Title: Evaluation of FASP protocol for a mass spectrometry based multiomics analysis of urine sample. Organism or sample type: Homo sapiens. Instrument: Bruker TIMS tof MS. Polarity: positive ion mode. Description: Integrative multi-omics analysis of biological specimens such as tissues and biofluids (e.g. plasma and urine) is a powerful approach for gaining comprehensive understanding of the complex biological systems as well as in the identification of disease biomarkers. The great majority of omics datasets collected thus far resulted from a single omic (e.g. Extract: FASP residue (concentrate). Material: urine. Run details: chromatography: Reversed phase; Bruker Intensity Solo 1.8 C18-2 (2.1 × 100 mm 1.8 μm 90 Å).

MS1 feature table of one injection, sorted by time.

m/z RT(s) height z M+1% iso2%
339.118 298 2.6e3 1 30 -
470.222 298 2.4e3 2 64 -
357.128 299 8.1e3 1 17 -
342.165 299 4.3e3 1 24 -
269.149 299 4.1e3 - - -
155.056 299 4.0e3 - - -
252.089 299 3.1e3 - - -
470.473 299 2.5e3 - - -
365.094 299 8.8e3 1 16 -
375.222 299 8.5e3 1 25 -
334.160 299 6.1e3 1 22 -
267.133 299 5.8e3 - - -
69.008 299 2.9e3 - - -
304.149 299 2.8e3 - - -
299.159 299 2.5e3 - - -
313.175 299 2.4e3 - - -
432.244 299 2.1e3 - - -
456.723 300 1.0e4 2 51 -
468.193 300 6.9e3 1 25 -
281.149 300 5.3e3 1 24 -
420.148 300 4.6e3 1 25 -
618.781 300 4.5e3 2 65 -
289.175 300 3.7e3 - - -
867.387 300 3.3e3 2 104 -
421.205 300 3.3e3 - - -
599.276 300 2.7e3 - - -
785.011 300 2.6e3 3 102 -
283.128 300 2.3e3 - - -
748.668 300 2.1e3 3 101 -
675.054 301 6.3e3 2 46 -
329.170 301 6.3e3 1 25 -
729.661 301 6.2e3 3 92 -
674.804 301 5.8e3 2 106 -
239.100 301 4.9e3 - - -
184.096 301 4.7e3 - - -
389.129 301 3.9e3 1 22 -
255.144 301 2.8e3 - - -
490.136 301 2.1e3 - - -
300.142 301 6.5e3 2 32 -
269.112 301 5.1e3 - - -
686.315 301 3.1e3 3 98 -
316.132 301 2.4e3 - - -
230.101 302 1.1e4 - - -
84.081 302 4.5e3 - - -
303.191 302 3.9e3 1 29 -
440.213 302 3.0e3 - - -
301.139 302 2.7e3 - - -
1085.992 302 2.5e3 2 157 -
567.312 302 6.1e3 1 34 -
376.091 302 5.7e3 - - -
765.013 302 5.2e3 3 132 -
112.075 302 3.0e3 - - -
344.180 302 2.5e3 - - -
148.111 302 2.4e3 - - -
394.126 302 2.2e3 - - -
209.128 303 9.3e3 1 14 -
526.242 303 4.4e3 2 44 -
149.045 303 4.2e3 - - -
336.121 303 4.2e3 - - -
639.926 303 3.4e3 3 103 -
688.648 303 3.2e3 3 117 -
480.197 303 2.4e3 - - -
741.334 304 8.8e3 3 91 -
670.805 304 6.9e3 2 78 -
671.056 304 6.1e3 2 46 -
374.137 304 5.1e3 - - -
331.095 304 5.1e3 - - -
372.175 304 4.3e3 1 22 -
366.133 304 3.9e3 - - -
218.138 304 3.3e3 - - -
409.553 304 3.2e3 3 56 -
85.028 304 3.1e3 - - -
197.044 304 2.7e3 - - -
156.064 304 2.6e3 - - -
247.074 304 2.4e3 - - -
595.220 304 2.2e3 - - -
171.087 304 4.3e3 - - -
664.254 304 4.2e3 1 38 -
569.929 304 4.0e3 3 69 -
448.155 304 3.8e3 1 23 -
760.677 304 2.9e3 - - -
277.084 304 2.6e3 - - -
690.275 304 2.5e3 3 88 -
333.105 304 2.1e3 - - -
94.065 304 2.1e3 - - -
498.183 305 7.5e3 1 32 -
355.086 305 4.6e3 - - -
209.091 305 4.4e3 - - -
332.134 305 4.1e3 - - -
350.123 305 3.7e3 - - -
271.107 305 3.3e3 - - -
192.065 305 3.3e3 - - -
331.127 305 3.1e3 - - -
230.080 305 3.0e3 - - -
687.184 305 1.1e4 1 40 9
50.015 305 8.2e3 - - -
203.081 305 7.7e3 - - -
349.138 305 6.6e3 - - -
278.068 305 3.7e3 - - -
200.128 305 2.9e3 - - -
229.097 305 2.8e3 - - -
69.045 305 2.7e3 - - -
93.070 305 2.6e3 - - -
332.111 305 2.4e3 - - -
65.038 305 2.2e3 - - -
324.100 306 7.4e3 1 22 -
462.135 306 6.7e3 1 18 -
717.655 306 3.6e3 3 111 -
407.228 306 3.0e3 1 28 -
260.058 306 2.7e3 - - -
474.254 306 2.4e3 - - -
1012.732 306 2.4e3 3 115 -
379.121 306 2.2e3 - - -
197.066 307 1.2e4 1 12 -
77.038 307 9.8e3 - - -
51.023 307 8.7e3 - - -
79.054 307 5.5e3 - - -
383.130 307 4.4e3 - - -
53.002 307 3.5e3 - - -
668.701 307 2.3e3 - - -
454.155 307 2.1e3 - - -
53.038 307 9.6e3 - - -
718.998 307 7.6e3 3 111 -
276.180 307 6.8e3 1 21 -
91.054 307 6.3e3 - - -
350.101 307 3.9e3 - - -
319.173 307 3.4e3 - - -
670.317 307 3.4e3 3 97 -
243.170 307 3.4e3 - - -
669.103 307 3.3e3 - - -
649.246 307 3.0e3 1 51 -
820.976 307 2.9e3 - - -
800.820 307 2.8e3 2 72 -
668.902 307 2.5e3 - - -
238.107 307 2.3e3 - - -
434.143 308 1.1e4 1 26 -
690.310 308 7.4e3 2 71 -
853.862 308 6.0e3 2 71 -
362.155 308 4.1e3 1 24 -
385.170 308 3.9e3 1 34 -
759.681 308 3.4e3 3 140 -
212.091 308 3.4e3 - - -
222.079 308 2.7e3 - - -
338.170 308 2.6e3 - - -
366.176 308 2.5e3 - - -
275.069 308 2.4e3 - - -
835.876 308 2.2e3 2 80 -
229.118 308 9.6e3 - - -
635.287 308 9.0e3 2 54 -
285.144 308 8.2e3 1 20 -
251.100 308 5.8e3 - - -
667.057 308 4.5e3 2 45 -
666.807 308 4.1e3 2 104 -
502.990 308 3.0e3 2 55 -
650.213 308 2.8e3 1 36 -
820.776 308 2.1e3 - - -
819.371 309 5.2e3 2 80 -
755.009 309 4.6e3 1 54 -
398.148 309 4.4e3 - - -
755.677 309 4.1e3 - - -
257.113 309 2.9e3 - - -
756.342 309 2.6e3 - - -
541.248 309 2.4e3 2 60 -
720.170 309 2.3e3 - - -
369.128 309 2.3e3 - - -
357.212 309 2.1e3 - - -
292.102 309 1.1e4 1 16 -
293.149 309 5.5e3 - - -
790.860 309 5.4e3 2 63 -
163.086 309 4.4e3 - - -
288.180 309 3.5e3 - - -
278.112 309 2.9e3 - - -
580.210 309 2.5e3 1 35 -
633.799 310 9.4e3 2 64 -
712.324 310 8.5e3 3 126 -
565.199 310 7.7e3 1 28 -
869.894 310 5.6e3 2 74 -
305.084 310 4.6e3 - - -
176.070 310 3.6e3 - - -
316.222 311 1.1e4 1 21 -
755.343 311 7.9e3 - - -
334.160 311 5.5e3 1 16 -
375.139 311 4.9e3 1 23 -
320.181 311 4.8e3 1 23 -
211.107 311 4.6e3 - - -
81.033 311 4.4e3 - - -
137.045 311 3.4e3 - - -
261.088 311 3.4e3 - - -
144.065 311 3.4e3 - - -
720.369 311 3.1e3 - - -
230.138 311 2.6e3 - - -
417.124 311 2.3e3 - - -
342.118 311 2.1e3 - - -
375.186 311 9.9e3 1 22 -
598.281 311 6.9e3 2 57 -
262.091 311 6.2e3 - - -
578.229 311 5.8e3 2 56 -
297.144 311 5.3e3 - - -
436.126 311 3.8e3 - - -
269.112 311 3.4e3 - - -
755.843 311 3.2e3 - - -
550.763 311 2.6e3 2 49 -
499.242 311 2.2e3 - - -
269.058 312 8.6e3 1 14 -
180.011 312 7.8e3 1 14 -
301.077 312 5.0e3 - - -
169.035 312 4.3e3 - - -
512.219 312 2.9e3 2 58 -
244.080 312 2.3e3 - - -
55.029 312 5.6e3 - - -
360.128 312 3.9e3 - - -
496.191 312 2.7e3 - - -
310.128 312 2.7e3 - - -
266.068 312 2.5e3 - - -
389.154 312 2.2e3 - - -
116.070 313 6.8e3 - - -
382.134 313 5.7e3 1 29 -
336.118 313 4.2e3 1 23 -
591.261 313 4.1e3 2 63 -
314.084 313 3.4e3 - - -
423.159 313 2.6e3 - - -
82.039 313 2.6e3 - - -
403.127 313 2.3e3 - - -
127.050 313 2.3e3 - - -
371.642 313 2.3e3 2 56 -
439.133 313 2.2e3 - - -
281.106 313 2.2e3 - - -
86.096 314 1.2e4 - - -
245.095 314 1.1e4 1 15 -
267.123 314 6.0e3 - - -
166.049 314 4.1e3 - - -
148.039 314 3.7e3 - - -
595.317 314 3.7e3 1 29 -
402.143 314 3.5e3 - - -
140.034 314 3.5e3 - - -
244.120 314 2.8e3 - - -
244.612 314 2.8e3 - - -
313.083 314 2.3e3 - - -
332.170 314 2.1e3 - - -
378.138 314 7.1e3 1 17 -
165.065 314 6.5e3 - - -
317.206 314 6.3e3 - - -
462.141 314 3.7e3 1 29 -
266.149 314 3.6e3 - - -
342.081 314 3.4e3 - - -
418.131 314 2.4e3 - - -
356.169 315 9.7e3 1 22 -
70.065 315 9.6e3 - - -
302.195 315 7.2e3 1 21 -
169.097 315 5.6e3 - - -
291.098 315 3.5e3 - - -
751.260 315 3.5e3 1 29 -
568.294 315 3.2e3 2 70 -
267.076 315 3.2e3 - - -
271.076 315 2.9e3 - - -
80.049 315 2.8e3 - - -
213.086 315 2.6e3 - - -
384.138 315 2.6e3 - - -
316.065 315 2.6e3 - - -
379.189 315 2.4e3 - - -
286.139 315 2.4e3 - - -
403.228 315 2.2e3 - - -
674.321 315 2.2e3 3 129 -
855.332 315 4.5e3 1 40 -
1110.433 315 4.0e3 1 27 -
730.670 315 3.3e3 3 143 -
237.086 315 2.8e3 - - -
394.126 315 2.8e3 - - -
170.079 315 2.7e3 - - -
507.265 315 2.6e3 - - -
231.085 315 2.2e3 - - -
438.185 316 7.8e3 1 19 -
325.052 316 7.4e3 - - -
279.096 316 3.3e3 - - -
356.096 316 3.1e3 - - -
272.123 316 2.9e3 - - -
195.112 316 2.9e3 - - -
174.090 316 6.9e3 - - -
1109.764 316 3.4e3 3 126 -
414.179 316 3.2e3 1 27 -
538.948 316 2.7e3 3 82 -
168.064 316 2.4e3 - - -
175.086 316 2.3e3 - - -
749.677 316 2.2e3 3 119 -
328.222 317 4.0e3 - - -
220.061 317 3.8e3 - - -
200.055 317 3.4e3 - - -
357.212 317 3.1e3 - - -
1110.767 317 3.1e3 - - -
242.186 317 2.3e3 - - -
550.744 318 7.3e3 2 44 -
253.116 318 5.7e3 - - -
447.112 318 4.7e3 1 22 -
492.182 318 3.8e3 1 32 -
436.228 318 3.3e3 - - -
268.164 318 3.0e3 - - -
369.128 318 2.5e3 - - -
796.353 318 2.5e3 - - -
315.190 318 2.4e3 - - -
271.080 318 2.3e3 - - -
707.659 318 2.1e3 - - -
718.833 318 1.1e4 2 65 -
231.133 318 6.3e3 - - -
706.991 318 4.7e3 1 24 -
412.164 318 4.4e3 1 26 -
822.875 318 2.6e3 2 96 -
125.023 318 2.4e3 - - -
261.144 319 4.3e3 - - -
126.091 319 3.7e3 - - -
213.123 319 3.1e3 - - -
460.095 319 2.4e3 - - -
112.050 320 7.7e3 - - -
221.091 320 5.1e3 1 19 -
592.278 320 3.0e3 - - -
676.294 320 2.1e3 - - -
232.584 320 7.9e3 - - -
84.081 320 7.4e3 - - -
57.033 320 2.8e3 - - -
71.049 320 2.6e3 - - -
226.071 320 2.5e3 - - -
320.205 320 2.2e3 - - -
648.662 320 2.1e3 3 161 -
120.080 321 3.4e3 - - -
144.101 321 3.2e3 - - -
648.829 321 3.1e3 3 85 -
319.128 321 2.7e3 - - -
137.059 321 1.1e4 - - -
353.083 321 9.0e3 1 19 -
348.128 321 5.4e3 - - -
472.180 321 5.4e3 1 15 -
490.136 321 2.7e3 1 41 -
474.739 321 2.4e3 2 47 -
778.595 321 2.1e3 - - -
778.392 321 2.1e3 - - -
371.228 321 2.1e3 - - -
338.086 322 1.0e4 - - -
297.143 322 1.0e4 1 16 -
274.164 322 7.5e3 1 19 -
223.107 322 5.2e3 - - -
283.127 322 2.5e3 - - -
334.185 322 1.2e4 1 15 -
143.033 322 8.8e3 - - -
311.123 322 6.3e3 - - -
314.159 322 4.4e3 - - -
226.107 322 4.4e3 - - -
618.284 322 3.7e3 2 56 -
360.127 322 3.0e3 1 24 -
1004.798 322 2.4e3 3 117 -
359.096 322 2.3e3 - - -
842.746 322 2.1e3 3 150 -
162.021 322 2.1e3 - - -
319.065 323 8.5e3 1 19 -
243.054 323 3.9e3 - - -
113.059 323 3.1e3 - - -
596.763 323 3.0e3 2 99 -
315.155 323 2.7e3 - - -
179.056 323 2.5e3 - - -
605.768 323 2.2e3 2 51 -
362.154 323 2.2e3 - - -
915.087 323 3.0e3 3 118 -
341.047 323 2.9e3 - - -
298.085 323 2.3e3 - - -
154.049 324 9.3e3 1 8 -
326.086 324 6.8e3 1 26 -
330.081 324 5.5e3 1 18 -
182.079 324 5.4e3 - - -
542.255 324 4.7e3 2 47 -
361.839 324 3.6e3 - - -
238.107 324 3.2e3 - - -
311.073 324 3.1e3 - - -
217.104 324 2.9e3 - - -
278.068 324 2.7e3 - - -
641.794 324 2.5e3 2 104 -
642.043 324 2.4e3 2 60 -
463.202 324 2.2e3 - - -
136.039 324 2.1e3 - - -
116.070 325 7.3e3 - - -
196.144 325 6.5e3 - - -
362.173 325 4.3e3 - - -
395.144 325 3.8e3 - - -
357.176 325 3.4e3 1 29 -
522.858 325 3.1e3 - - -
652.818 325 2.9e3 2 90 -
768.329 325 2.9e3 2 71 -
368.096 325 2.8e3 - - -
267.133 325 6.6e3 1 16 -
304.149 325 4.9e3 1 24 -
209.091 325 4.7e3 - - -
249.084 325 4.4e3 - - -
231.170 325 3.9e3 - - -
196.096 325 3.8e3 - - -
522.658 325 3.6e3 - - -
653.069 325 3.4e3 2 61 -
151.122 325 2.6e3 - - -
522.457 325 2.2e3 - - -
609.776 326 1.1e4 2 68 -
436.227 326 6.2e3 1 29 -
409.207 326 6.0e3 1 22 -
178.089 326 5.2e3 - - -
841.383 326 4.7e3 2 86 -
